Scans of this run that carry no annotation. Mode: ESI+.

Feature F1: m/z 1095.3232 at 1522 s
1078.105 93
1077.052 100
1076.125 62
1075.028 27
1051.096 25
1037.271 45
1035.477 40
1033.116 34
1028.135 25
1010.179 27
1009.431 16
1007.333 25
976.904 17
965.775 25
831.762 21
782.850 22
706.605 18
353.251 20

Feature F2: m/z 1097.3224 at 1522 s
1094.770 17
1080.419 16
1079.785 78
1078.858 100
1077.580 28
1071.712 23
1043.644 18
1037.887 29
1009.199 16
996.121 19
977.885 17
976.955 26
909.990 19
852.764 30
849.273 31
826.833 31
763.931 16
713.674 18

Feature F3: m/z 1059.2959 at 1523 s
1041.867 22
1040.996 37
998.971 23
506.188 35
505.113 17
504.219 19
433.169 19
432.174 32
431.178 42
430.246 26
359.089 29
357.999 51
357.072 100
356.065 61
355.108 40
283.031 35
282.130 29
281.048 35

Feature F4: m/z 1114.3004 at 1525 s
429.089 18
415.038 31
400.985 25
359.029 75
355.071 100
344.977 20
341.019 81
326.966 11
299.062 68
285.010 56
281.052 78
267.000 21
239.095 32
225.044 70
221.085 92
207.033 12
167.056 12
149.045 74

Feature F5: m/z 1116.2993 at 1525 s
360.030 27
359.029 72
357.068 35
356.071 34
355.071 88
343.017 25
342.019 29
341.018 83
300.063 26
299.062 80
285.010 63
282.051 27
281.051 76
266.999 23
239.095 38
225.043 83
221.085 100
149.045 96

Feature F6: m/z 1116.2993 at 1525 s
505.152 20
504.118 11
503.177 15
431.077 56
430.053 50
429.031 84
358.991 11
357.070 34
356.150 39
355.021 100
343.044 9
340.974 38
325.013 10
299.163 9
283.052 9
282.118 11
281.034 30
267.070 16

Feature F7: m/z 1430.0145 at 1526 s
1412.320 11
1341.759 10
879.750 15
855.596 17
854.565 39
853.557 79
852.591 98
851.660 100
850.547 49
849.621 19
825.492 10
823.712 10
580.597 12
579.544 18
578.632 30
577.628 38
576.670 15
575.654 16

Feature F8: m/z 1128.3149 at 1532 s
415.038 24
400.985 19
360.030 27
359.029 64
356.071 39
355.071 90
342.019 30
341.018 70
300.063 22
299.062 72
285.010 52
282.053 23
281.052 74
239.096 38
225.044 68
222.085 19
221.085 100
149.045 82

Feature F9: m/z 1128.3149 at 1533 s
429.089 21
415.037 29
400.986 25
359.029 73
355.070 100
344.977 20
341.018 73
299.062 69
285.010 48
281.051 76
266.999 18
239.095 35
225.043 65
221.085 94
207.033 14
167.056 11
149.045 72
147.066 11

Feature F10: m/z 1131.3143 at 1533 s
360.029 34
359.029 55
357.068 36
356.071 53
355.071 75
343.017 29
342.019 35
341.018 52
300.063 30
299.062 66
285.010 49
282.052 34
281.051 74
239.095 41
225.043 76
222.085 29
221.085 100
149.045 90

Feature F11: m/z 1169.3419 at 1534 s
1162.036 22
1160.791 19
1153.045 31
1152.166 100
1141.721 25
1132.882 51
1126.963 33
1114.053 60
1111.287 74
1110.200 25
1083.967 25
1024.354 19
996.658 20
932.984 37
910.159 31
690.617 25
606.897 18
569.261 24

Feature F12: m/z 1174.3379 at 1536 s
1160.940 51
1156.219 55
1115.109 32
1114.358 43
1113.543 31
1096.098 58
892.765 42
861.948 30
804.681 36
801.653 41
700.448 37
698.716 39
619.668 43
563.246 36
548.502 51
429.169 35
355.297 100
341.073 30

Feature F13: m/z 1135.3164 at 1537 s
506.128 20
505.132 20
434.091 33
433.082 54
432.112 79
431.089 100
430.085 40
429.141 30
360.009 24
359.056 40
358.077 58
357.088 79
356.078 41
355.095 39
342.986 36
341.040 20
283.050 24
281.043 20

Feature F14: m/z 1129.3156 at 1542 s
400.986 20
360.029 25
359.029 69
356.071 41
355.071 89
342.018 27
341.018 74
300.062 23
299.062 65
285.011 44
282.052 25
281.051 93
266.999 19
239.095 41
225.043 79
222.085 22
221.085 100
149.045 97

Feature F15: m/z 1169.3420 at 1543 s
1154.974 27
1147.793 27
1142.727 38
1135.315 28
1130.558 21
1123.836 25
1115.390 100
1111.217 14
1058.641 18
1052.934 41
915.970 22
891.557 19
758.548 18
753.811 13
712.643 15
675.608 31
601.643 26
387.340 19

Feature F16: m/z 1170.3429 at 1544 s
1166.602 60
1152.989 76
1152.258 100
1148.929 39
1140.516 48
1128.679 26
1114.098 100
1110.271 48
1050.096 36
1020.185 25
989.853 36
966.762 58
958.201 25
887.850 52
836.838 39
800.793 26
582.748 28
544.785 36

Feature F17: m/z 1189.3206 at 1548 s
1172.151 9
1171.230 12
504.239 26
503.174 42
430.087 54
429.140 100
415.155 8
359.110 15
356.188 31
355.095 57
342.109 7
341.042 41
326.102 7
324.980 17
299.090 12
282.115 12
281.033 34
267.106 10

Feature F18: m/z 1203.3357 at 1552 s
400.984 19
360.028 19
359.029 55
357.067 24
355.070 66
342.018 23
341.018 59
300.063 21
299.063 63
285.010 57
282.052 25
281.052 90
267.000 24
239.095 37
225.044 82
221.085 100
167.055 20
149.045 91

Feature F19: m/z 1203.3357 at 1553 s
1186.225 14
504.110 34
503.078 44
430.078 57
429.089 100
415.013 10
359.003 12
356.030 30
355.068 71
342.010 16
341.021 37
327.054 6
324.984 14
299.002 12
282.084 15
281.050 50
266.978 10
265.080 6

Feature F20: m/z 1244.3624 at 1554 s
1228.253 15
1227.303 100
1225.026 9
1218.535 6
1209.541 17
1192.234 8
1187.168 14
1186.295 8
1185.194 17
1089.769 7
1069.540 7
990.968 6
896.041 14
883.076 6
877.761 7
759.019 6
710.491 6
596.437 7

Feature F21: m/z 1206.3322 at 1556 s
506.115 31
505.212 58
504.189 39
503.260 24
432.173 39
431.103 100
430.084 92
429.096 90
358.100 22
357.072 64
356.163 43
355.082 79
343.094 40
342.105 33
341.089 44
283.037 33
282.164 32
281.063 53

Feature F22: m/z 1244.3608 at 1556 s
1238.569 29
1226.106 100
1221.729 5
1209.447 50
1205.141 11
1189.646 21
1188.818 25
1156.224 8
958.712 16
923.941 26
822.938 20
704.743 16
647.711 16
412.362 19

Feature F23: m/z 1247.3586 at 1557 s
1230.506 34
1229.147 100
1211.646 44
1207.178 19
1200.062 19
1195.782 12
1191.134 38
1187.736 16
1143.232 55
1091.315 77
986.954 22
939.063 18
800.535 12
583.111 8
479.497 50

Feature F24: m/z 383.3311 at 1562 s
366.278 6
365.337 100
355.129 8
347.262 10
341.044 8
337.340 9
327.194 59
325.300 13
323.297 22
309.243 12
297.332 6
295.332 16
271.299 6
253.186 15
251.216 8
193.249 7
163.174 9
123.096 10

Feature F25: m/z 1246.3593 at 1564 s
1210.080 100
1208.968 89
1198.865 67
1188.782 69
1169.043 97
1138.761 86
1124.066 59
1114.903 47
1104.935 48
1073.858 61
1002.515 96
945.559 61
890.099 80
875.785 61
800.677 77
695.491 61
503.494 81
429.003 51

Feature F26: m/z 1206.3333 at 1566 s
1189.491 38
1188.288 38
507.173 29
506.223 41
505.210 47
503.172 35
433.177 36
431.125 100
430.120 70
429.083 88
357.059 61
356.067 28
355.136 49
343.084 41
341.047 64
283.047 42
282.112 29
281.085 59

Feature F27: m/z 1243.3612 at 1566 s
1229.861 13
1227.129 67
1226.129 100
1217.724 12
1209.311 16
1208.069 15
1186.724 13
1185.372 16
1156.145 10
1149.981 8
1012.187 9
948.057 9
923.984 10
920.101 9
914.105 12
895.926 18
837.806 11
581.338 12

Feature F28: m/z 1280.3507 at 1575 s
505.269 32
504.228 25
503.200 27
432.122 27
431.158 77
430.130 54
429.196 59
359.172 18
358.197 16
357.151 100
356.112 71
355.165 95
343.075 24
342.036 16
340.988 35
327.153 21
283.056 24
281.046 37

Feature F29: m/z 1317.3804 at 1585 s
1301.279 93
1300.574 74
1294.709 44
1279.813 75
1278.557 68
1275.357 100
1261.221 77
1259.951 68
1259.060 48
1257.819 38
1254.907 58
1233.970 54
1229.956 44
1192.600 67
1111.727 47
1046.727 60
871.543 47
557.291 41

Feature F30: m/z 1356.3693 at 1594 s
507.156 28
506.159 21
505.201 20
504.137 24
433.118 32
432.070 100
431.088 88
430.173 72
429.187 53
360.193 23
359.131 19
358.107 35
357.129 70
356.120 58
355.117 38
342.995 36
340.988 26
282.140 27

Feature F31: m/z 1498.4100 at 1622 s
1481.540 18
1478.516 19
1477.036 14
1465.182 58
1454.534 16
1450.378 28
1445.676 36
1388.671 24
1368.289 17
653.670 15
651.325 16
577.318 21
503.117 31
429.190 100
419.180 16
355.112 55
341.247 18
325.042 14

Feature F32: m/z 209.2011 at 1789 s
191.022 84
167.044 54
149.067 100

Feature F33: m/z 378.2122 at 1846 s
361.192 87
360.292 100
359.326 24
343.321 13
342.713 14
332.414 9
320.136 15
319.368 14
318.050 52
293.128 17
248.221 13
171.203 9
157.142 22
123.076 22
111.115 13
101.120 18
99.120 24
97.133 33

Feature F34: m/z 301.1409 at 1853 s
284.126 16
283.076 100
256.950 9
255.217 27
245.131 48
241.020 38
239.109 9
229.211 20
213.057 18
209.214 13
201.097 8
199.126 11
196.957 14
187.175 11
170.958 24
169.168 14
160.102 10
137.102 10

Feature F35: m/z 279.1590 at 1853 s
279.156 16
149.024 100

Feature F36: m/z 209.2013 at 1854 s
191.070 78
167.041 52
149.023 100

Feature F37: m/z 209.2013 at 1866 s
191.024 80
167.039 52
149.036 100

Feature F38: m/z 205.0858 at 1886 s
205.087 100
187.113 15
184.071 10
163.112 23
159.117 23
147.003 33
145.102 15
121.100 18
101.891 11

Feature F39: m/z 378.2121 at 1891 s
361.246 43
360.319 100
350.183 14
343.201 25
334.140 13
322.186 12
320.230 19
318.024 58
293.181 10
262.130 10
248.234 11
195.167 12
157.162 10
155.182 13
141.183 10
115.151 23
99.129 31
97.106 16

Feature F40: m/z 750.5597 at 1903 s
733.521 28
732.651 100
731.587 20
706.590 14
705.709 11
692.612 25
690.577 48
689.663 33
674.211 12
665.470 27
662.497 19
651.937 11
620.589 16
559.639 14
529.466 13
522.466 14
494.476 12
493.409 16

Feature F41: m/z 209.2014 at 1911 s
191.027 80
167.002 50
149.054 100
139.129 4

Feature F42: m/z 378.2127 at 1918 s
360.261 6
360.194 5
359.244 6
298.067 10
280.058 100
279.054 57
272.898 4
262.047 66
261.044 41
251.095 5
250.927 6
236.068 16
235.066 12
231.871 5
218.771 5
141.071 5
130.146 6
123.081 8

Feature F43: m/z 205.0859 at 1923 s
205.087 100
201.836 12
177.126 13
167.153 11
163.113 26
159.117 21
159.080 12
147.003 30
139.007 9
121.102 12

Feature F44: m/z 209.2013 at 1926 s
191.052 77
167.014 40
153.163 2
149.043 100
139.171 3

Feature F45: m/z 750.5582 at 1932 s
733.641 33
732.848 100
732.164 50
715.448 19
714.482 25
692.584 61
691.866 19
690.654 54
689.925 43
676.596 19
665.524 83
663.522 27
633.725 18
620.574 33
604.558 17
603.725 21
575.641 18
463.384 17

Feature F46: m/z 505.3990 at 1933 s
505.395 51
497.133 12
488.405 40
487.425 100
486.785 20
470.266 11
469.241 16
461.159 30
459.239 13
447.359 30
445.277 53
443.438 14
431.136 9
420.195 14
417.322 18
405.303 16
375.179 14
329.344 23

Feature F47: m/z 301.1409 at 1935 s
301.145 100
284.187 14
283.121 54
282.014 21
273.149 11
259.184 15
257.200 14
245.181 31
242.755 7
241.110 31
239.197 11
233.227 8
227.210 11
214.944 8
213.262 15
200.217 6
185.169 8
173.183 7

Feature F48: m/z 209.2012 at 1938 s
191.034 77
182.211 7
167.057 51
149.027 100
139.057 2

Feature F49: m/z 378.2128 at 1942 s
360.260 13
360.181 6
318.210 9
297.065 8
280.058 100
279.054 61
262.047 72
261.044 44
236.068 19
235.066 12
148.108 6
139.993 6
118.849 5

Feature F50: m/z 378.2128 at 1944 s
361.278 52
360.243 100
359.343 13
343.162 19
341.782 13
336.319 11
333.184 14
320.222 18
318.210 35
262.130 17
260.976 12
248.172 13
157.072 11
115.103 16
113.093 20
111.064 12
109.130 11
99.137 15

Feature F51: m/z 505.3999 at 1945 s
496.782 24
488.324 32
487.334 100
486.420 15
469.480 17
461.183 24
447.223 27
446.101 8
445.177 47
431.236 14
420.195 7
417.241 19
405.239 9
391.295 12
375.195 14
335.280 7
333.150 7
329.329 9

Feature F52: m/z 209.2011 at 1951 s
191.019 87
167.062 55
149.025 100

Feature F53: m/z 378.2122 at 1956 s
361.172 46
360.156 100
343.161 17
336.404 10
320.263 9
318.020 24
293.033 9
290.234 10
262.072 9
248.174 12
157.071 8
141.060 10
139.164 9
123.131 9
115.087 13
113.049 9
101.098 10
99.130 17

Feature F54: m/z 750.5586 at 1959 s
733.547 33
732.592 100
731.550 21
715.557 16
714.425 13
705.967 12
704.678 17
692.563 19
690.524 53
689.700 30
665.315 37
652.798 17
620.566 15
605.494 13
603.712 22
521.241 16
494.553 12
447.514 12

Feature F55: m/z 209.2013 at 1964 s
191.058 72
182.229 5
167.055 43
149.029 100
139.175 4

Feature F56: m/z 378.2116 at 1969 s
372.072 7
360.245 9
360.216 10
360.115 10
298.068 10
280.058 100
279.055 70
262.047 83
261.044 55
254.079 11
236.067 36
235.065 34
226.745 7
210.025 7
123.081 8
99.046 9
98.975 8
97.066 8

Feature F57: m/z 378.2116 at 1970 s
361.181 54
360.256 100
343.159 15
341.999 12
334.265 15
331.259 12
319.239 13
318.192 37
292.718 13
290.220 15
289.325 13
262.234 20
248.024 13
157.089 14
123.021 13
115.116 19
113.094 12
99.076 19

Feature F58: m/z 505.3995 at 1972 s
496.952 20
488.410 35
487.291 100
469.364 13
461.350 10
459.371 11
447.209 38
445.345 37
443.356 17
431.004 8
423.234 9
417.145 13
405.115 8
393.411 7
391.283 11
377.297 8
329.156 11
305.232 8

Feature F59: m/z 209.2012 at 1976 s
191.093 81
190.031 4
167.009 49
148.997 100
139.165 4

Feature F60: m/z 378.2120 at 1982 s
361.284 80
360.305 100
359.214 16
342.254 13
334.356 13
320.247 17
319.179 14
317.944 30
315.209 16
262.021 23
157.090 13
141.185 17
123.052 14
113.099 16
111.073 16
101.117 12
99.049 30
97.037 14

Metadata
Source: Homo sapiens
Mass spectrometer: LTQ Orbitrap Velos
Extract: chloroform/methanol lipid phase (MPLEx)
Treatment: mock infection (no virus)
Material: hepatocarcinoma cell line cells
Time: 48 h
Method: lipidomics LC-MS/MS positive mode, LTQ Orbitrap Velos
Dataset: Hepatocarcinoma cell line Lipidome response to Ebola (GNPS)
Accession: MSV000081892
